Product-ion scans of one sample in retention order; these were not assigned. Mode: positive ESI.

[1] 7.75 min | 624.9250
	622.031:100
	621.416:22
	598.902:23
	598.400:25
	535.311:27
	419.225:29
	175.140:54
	117.097:39
	103.045:20
	99.087:25

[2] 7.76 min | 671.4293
	671.432:100
	669.423:3
	669.396:3
	565.315:2
	391.196:2
	233.179:2
	175.138:3
	157.107:3
	117.098:3
	87.050:2

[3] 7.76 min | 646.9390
	643.428:25
	620.916:32
	620.417:22
	472.385:35
	471.386:100
	405.215:22
	389.254:25
	175.138:35
	165.095:37
	117.097:57

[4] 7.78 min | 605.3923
	605.390:100
	576.389:3
	569.887:1
	549.328:2
	433.247:2
	431.393:2
	317.159:1
	165.096:17
	131.076:2
	117.096:3

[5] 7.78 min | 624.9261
	622.031:100
	598.905:27
	598.401:22
	593.350:19
	419.228:28
	361.188:23
	175.138:28
	157.109:20
	117.096:69
	103.045:24

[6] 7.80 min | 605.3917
	605.390:100
	603.410:2
	576.386:2
	389.251:2
	375.201:2
	175.137:3
	166.101:2
	165.096:14
	157.109:2
	117.097:3

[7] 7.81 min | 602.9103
	599.402:52
	576.901:37
	576.386:72
	549.325:41
	491.281:27
	433.245:27
	375.203:40
	165.095:100
	157.108:40
	117.094:48

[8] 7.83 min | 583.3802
	583.378:100
	554.875:2
	389.254:2
	331.211:2
	233.181:3
	175.140:3
	117.095:2

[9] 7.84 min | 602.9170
	599.897:46
	599.397:45
	576.394:48
	542.689:50
	175.140:39
	165.096:100
	117.094:81

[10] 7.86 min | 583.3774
	583.378:100
	563.335:3
	554.882:4
	554.380:4
	447.256:3
	389.221:3
	255.160:2

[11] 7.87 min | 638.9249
	635.897:23
	635.406:46
	606.392:19
	605.894:92
	605.388:64
	277.224:17
	175.134:20
	131.076:100

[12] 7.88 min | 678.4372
	678.438:100
	675.442:3
	642.930:5
	642.433:5
	233.178:3
	175.146:3
	165.092:4
	131.077:7
	117.095:5
	99.081:3

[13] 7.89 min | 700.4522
	700.450:100
	664.438:3
	623.367:2
	449.258:2
	389.257:2
	207.126:2
	175.137:4
	157.129:2
	117.097:3
	87.051:2

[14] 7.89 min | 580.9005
	554.871:97
	554.378:67
	186.130:65
	175.140:100
	117.094:77

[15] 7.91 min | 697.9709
	695.460:24
	694.962:34
	391.197:25
	233.178:33
	186.128:25
	175.137:37
	157.110:41
	131.074:26
	117.097:100
	108.092:24

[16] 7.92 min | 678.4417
	678.439:100
	649.429:2
	405.212:2
	389.252:2
	313.202:2
	233.178:2
	175.138:3
	131.075:2
	117.096:5
	103.045:2

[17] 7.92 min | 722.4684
	722.462:100
	609.352:2
	551.303:3
	389.250:2
	377.184:3
	233.181:4
	186.129:3
	175.134:5
	117.097:5
	115.081:3

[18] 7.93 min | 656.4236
	656.425:100
	627.924:2
	620.419:2
	487.338:2
	361.185:2
	175.137:4
	131.074:2
	117.096:5
	103.045:4
	87.051:2

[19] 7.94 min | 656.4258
	656.424:100
	654.408:2
	627.431:2
	596.392:1
	477.269:1
	447.297:1
	419.223:2
	175.138:2
	117.097:5
	99.085:2

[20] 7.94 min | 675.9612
	649.429:29
	579.337:32
	405.211:37
	347.170:52
	233.179:41
	186.129:33
	175.138:93
	157.107:64
	117.097:100
	103.044:31

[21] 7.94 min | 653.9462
	651.388:44
	627.410:35
	593.361:50
	419.231:43
	389.260:28
	233.178:45
	175.137:72
	117.097:100
	99.086:29
	87.050:29

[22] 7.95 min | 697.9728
	694.960:56
	694.469:100
	671.459:20
	623.363:21
	565.327:24
	449.240:23
	391.198:22
	233.181:31
	175.138:49
	117.096:75

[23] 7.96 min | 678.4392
	678.438:100
	650.435:2
	649.437:2
	521.308:2
	463.247:2
	389.251:2
	313.205:2
	233.181:2
	175.137:4
	117.096:5

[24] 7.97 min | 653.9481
	651.408:33
	627.422:44
	535.312:37
	477.267:34
	419.226:44
	361.187:33
	233.178:49
	175.138:100
	117.096:73
	115.080:40

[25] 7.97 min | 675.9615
	672.963:55
	672.451:82
	579.331:35
	405.211:47
	347.171:31
	233.180:55
	175.138:41
	157.107:43
	117.096:100
	103.044:36

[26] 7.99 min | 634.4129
	634.412:100
	607.368:2
	605.411:2
	433.251:2
	389.254:2
	175.139:4
	157.128:2
	117.096:4
	115.081:2
	103.044:3

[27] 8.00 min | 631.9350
	607.373:67
	605.904:66
	605.408:95
	549.323:81
	433.242:42
	375.200:59
	233.180:47
	175.137:60
	157.109:43
	117.095:100

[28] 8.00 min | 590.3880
	590.387:100
	555.376:6
	554.877:23
	554.373:26
	411.363:6
	175.149:5
	131.076:12
	117.096:6
	103.082:5

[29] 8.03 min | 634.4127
	634.412:100
	631.416:3
	607.375:4
	605.911:2
	605.402:2
	491.281:2
	375.202:2
	233.180:2
	117.097:6
	103.045:3

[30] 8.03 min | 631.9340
	628.412:65
	605.416:82
	433.244:70
	389.256:95
	186.130:88
	175.138:80
	157.129:69
	117.098:100
	103.044:76
	99.087:85

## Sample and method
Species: Mus musculus
Mass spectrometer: impact
This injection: material: feces; infection phase: pre; method: LC-MS C18 positive ESI, maXis Impact; health: healthy; time: day 0 post-infection; extract: 50% methanol; latitude and longitude as deposited: 32.84 N, 117.26 W; treatment: uninfected control
